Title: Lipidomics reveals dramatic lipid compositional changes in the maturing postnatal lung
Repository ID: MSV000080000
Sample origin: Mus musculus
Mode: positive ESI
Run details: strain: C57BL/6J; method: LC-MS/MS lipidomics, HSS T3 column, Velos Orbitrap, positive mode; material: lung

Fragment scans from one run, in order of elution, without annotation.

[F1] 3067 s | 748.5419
ABUNDANT (over 50%): 184.0128. LESS ABUNDANT (15 to 50%): 730.5684; 689.6141. LOW ABUNDANCE (up to 15%): 565.5513; 363.2306; 731.6367; 496.4171; 362.2546.

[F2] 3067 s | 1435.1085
ABUNDANT (over 50%): 915.5916; 732.5753; 703.5422. LESS ABUNDANT (15 to 50%): 889.5975; 706.5531; 729.6619. LOW ABUNDANCE (up to 15%): 746.5871; 916.4137; 717.7079; 704.3354.

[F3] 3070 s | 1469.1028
ABUNDANT (over 50%): 734.5690; 735.5598; 733.6362; 736.5427. LESS ABUNDANT (15 to 50%): 749.5621; 737.5863. LOW ABUNDANCE (up to 15%): 748.6480; 732.5853; 750.5571; 918.6044; 1409.9204; 747.5628; 917.6932; 919.6699; 751.5703.

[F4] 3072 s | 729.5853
ABUNDANT (over 50%): 184.0114. LESS ABUNDANT (15 to 50%): 184.9708. LOW ABUNDANCE (up to 15%): 712.5720.

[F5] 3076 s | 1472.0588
ABUNDANT (over 50%): 740.5179; 732.6132. LESS ABUNDANT (15 to 50%): 737.5758; 766.5432; 822.5265; 1413.1078; 806.6372. LOW ABUNDANCE (up to 15%): 739.4506; 708.5914; 780.7520; 1425.7457; 706.6970; 754.6542; 736.5233; 748.6475; 735.8613; 666.5642; 1104.8507; 1288.8090; 720.4387; 716.5848; 724.7776; 746.6428; 730.8384; 744.0168; 915.9623; 891.7758.

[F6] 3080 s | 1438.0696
ABUNDANT (over 50%): 732.5919; 706.5593. LESS ABUNDANT (15 to 50%): 746.5798. LOW ABUNDANCE (up to 15%): 720.5699; 1378.9912; 889.6870; 915.5785; 733.2780.

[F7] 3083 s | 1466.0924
ABUNDANT (over 50%): 733.5458; 732.5356; 734.5460. LESS ABUNDANT (15 to 50%): 747.5604. LOW ABUNDANCE (up to 15%): 746.5441; 748.6086; 916.6647; 1407.0026; 917.6694.

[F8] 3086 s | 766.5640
ABUNDANT (over 50%): 184.0291. LESS ABUNDANT (15 to 50%): 625.6152. LOW ABUNDANCE (up to 15%): 184.9209; 748.5292; 707.5635; 624.4784; 583.6307.

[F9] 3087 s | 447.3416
ABUNDANT (over 50%): 289.0305; 141.0553. LESS ABUNDANT (15 to 50%): 307.2325; 85.0845; 99.0908. LOW ABUNDANCE (up to 15%): 431.0790; 149.0012.

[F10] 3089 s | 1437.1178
ABUNDANT (over 50%): 732.5446; 915.5811; 705.6569. LESS ABUNDANT (15 to 50%): 733.6336. LOW ABUNDANCE (up to 15%): 916.6910; 917.7511; 704.7863; 746.6393; 734.5688; 747.7670; 1377.9449; 856.6584.

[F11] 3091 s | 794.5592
ABUNDANT (over 50%): 183.9903; 653.5592. LESS ABUNDANT (15 to 50%): 776.5048. LOW ABUNDANCE (up to 15%): 735.5381; 611.2687; 185.0600.

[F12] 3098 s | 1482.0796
ABUNDANT (over 50%): 749.5435; 748.6093; 750.5884. LESS ABUNDANT (15 to 50%): 733.5948; 734.7234; 732.6475; 1423.1694. LOW ABUNDANCE (up to 15%): 763.6440; 747.6839; 762.6783; 933.8296; 764.9210; 915.5233.

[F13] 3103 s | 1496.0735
ABUNDANT (over 50%): 732.5746; 765.5697; 764.6071; 733.5687. LESS ABUNDANT (15 to 50%): 778.6802. LOW ABUNDANCE (up to 15%): 746.5439; 779.5730; 1438.0879; 747.6752; 748.6335; 749.6401; 916.6763; 948.6213; 915.8058; 947.7173; 734.4177.

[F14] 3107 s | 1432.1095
ABUNDANT (over 50%): 727.6545. LESS ABUNDANT (15 to 50%): 1397.9324; 668.6334; 703.5173; 1405.9203; 1372.8269; 928.4003; 624.4509; 522.6055. LOW ABUNDANCE (up to 15%): 708.6251; 730.3176; 700.5885; 1175.8823; 1249.1417; 747.1567; 714.4791; 729.4238; 732.5767; 886.7256; 682.2419; 1386.0079; 702.4581; 669.2411; 545.3480; 912.6769; 1413.8544; 795.7542; 910.5762; 807.5402; 1395.6570; 883.6714.

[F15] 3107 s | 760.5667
ABUNDANT (over 50%): 184.0752. LESS ABUNDANT (15 to 50%): 186.0282; 184.9302. LOW ABUNDANCE (up to 15%): 701.6488; 742.5732; 619.4691; 388.2827; 355.1097; 431.0877; 656.4519; 506.3463.

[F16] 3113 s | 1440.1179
ABUNDANT (over 50%): 733.5912; 734.5632; 707.5715; 706.6142; 732.6235. LESS ABUNDANT (15 to 50%): 708.5831; 916.6602; 917.6462; 918.7186; 705.9917; 735.6392; 915.7479. LOW ABUNDANCE (up to 15%): 720.5622; 748.6501; 747.6654; 1381.0697; 722.6055; 721.5460; 746.5908; 890.7114; 709.5417.

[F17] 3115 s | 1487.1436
ABUNDANT (over 50%): 782.5708; 965.6110; 705.5787. LOW ABUNDANCE (up to 15%): 755.6271; 754.5886; 796.6675; 719.6326; 966.3511.

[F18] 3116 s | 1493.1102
ABUNDANT (over 50%): 734.5546; 760.6230; 759.6646; 733.5526; 732.5917. LESS ABUNDANT (15 to 50%): 761.6379; 758.7000; 735.5367; 747.6881. LOW ABUNDANCE (up to 15%): 773.5618; 774.6226; 917.7792; 1434.1276; 748.5842; 775.6045; 943.6071; 916.9332; 1433.1705; 749.6907; 772.5464; 746.7189; 918.6460; 944.5876.

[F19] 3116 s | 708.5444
ABUNDANT (over 50%): 184.0720. LESS ABUNDANT (15 to 50%): 185.0755; 186.0762.

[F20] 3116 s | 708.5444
ABUNDANT (over 50%): 183.9839. LESS ABUNDANT (15 to 50%): 185.0028; 186.0453. LOW ABUNDANCE (up to 15%): 690.6245.

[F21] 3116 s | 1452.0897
ABUNDANT (over 50%): 732.5739; 720.5878. LOW ABUNDANCE (up to 15%): 734.6692; 746.5377; 915.7131; 1393.0480; 903.6746; 733.5601; 719.7021.

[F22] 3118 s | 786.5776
ABUNDANT (over 50%): 184.0721. LESS ABUNDANT (15 to 50%): 186.0763; 185.0757. LOW ABUNDANCE (up to 15%): 187.0799; 124.9991.

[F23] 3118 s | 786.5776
ABUNDANT (over 50%): 184.0112. LESS ABUNDANT (15 to 50%): 186.0620; 185.0416. LOW ABUNDANCE (up to 15%): 187.1021; 727.4750.

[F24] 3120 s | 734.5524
ABUNDANT (over 50%): 184.0492. LESS ABUNDANT (15 to 50%): 185.0207. LOW ABUNDANCE (up to 15%): 186.0591.

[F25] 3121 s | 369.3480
ABUNDANT (over 50%): 287.2551; 233.2657; 257.2631; 313.3061; 135.0489; 271.2331; 215.2293. LESS ABUNDANT (15 to 50%): 351.3673; 259.2149; 241.1137; 147.0712; 161.1751; 273.3256; 203.2382; 352.4025; 220.1664; 229.2275; 284.2332; 221.2769; 217.0991; 285.2395; 184.1806; 103.1207; 175.0768; 281.2083; 149.0537; 95.0563; 179.1143; 267.2845; 189.0949. LOW ABUNDANCE (up to 15%): 109.1243; 82.9889; 305.3249; 225.1617; 173.1192; 123.0672.

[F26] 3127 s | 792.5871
ABUNDANT (over 50%): 183.9883. LESS ABUNDANT (15 to 50%): 607.5888; 623.5330. LOW ABUNDANCE (up to 15%): 606.6962.

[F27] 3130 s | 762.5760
ABUNDANT (over 50%): 184.0721. LESS ABUNDANT (15 to 50%): 186.0763; 185.0757. LOW ABUNDANCE (up to 15%): 187.0800; 124.9992.

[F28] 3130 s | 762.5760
ABUNDANT (over 50%): 184.0098; 186.0071. LESS ABUNDANT (15 to 50%): 185.0382. LOW ABUNDANCE (up to 15%): 186.9936.

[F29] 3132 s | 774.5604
ABUNDANT (over 50%): 184.0079; 756.5599. LESS ABUNDANT (15 to 50%): 389.2064; 715.4648; 388.2355; 390.2134; 591.4811; 387.2491. LOW ABUNDANCE (up to 15%): 386.3322; 385.3441; 757.6925; 198.0614; 714.4536.

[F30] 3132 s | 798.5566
ABUNDANT (over 50%): 780.5437; 183.9808. LESS ABUNDANT (15 to 50%): 739.4846. LOW ABUNDANCE (up to 15%): 615.5431; 613.5224; 478.2889; 738.5646; 781.4476; 496.4074.
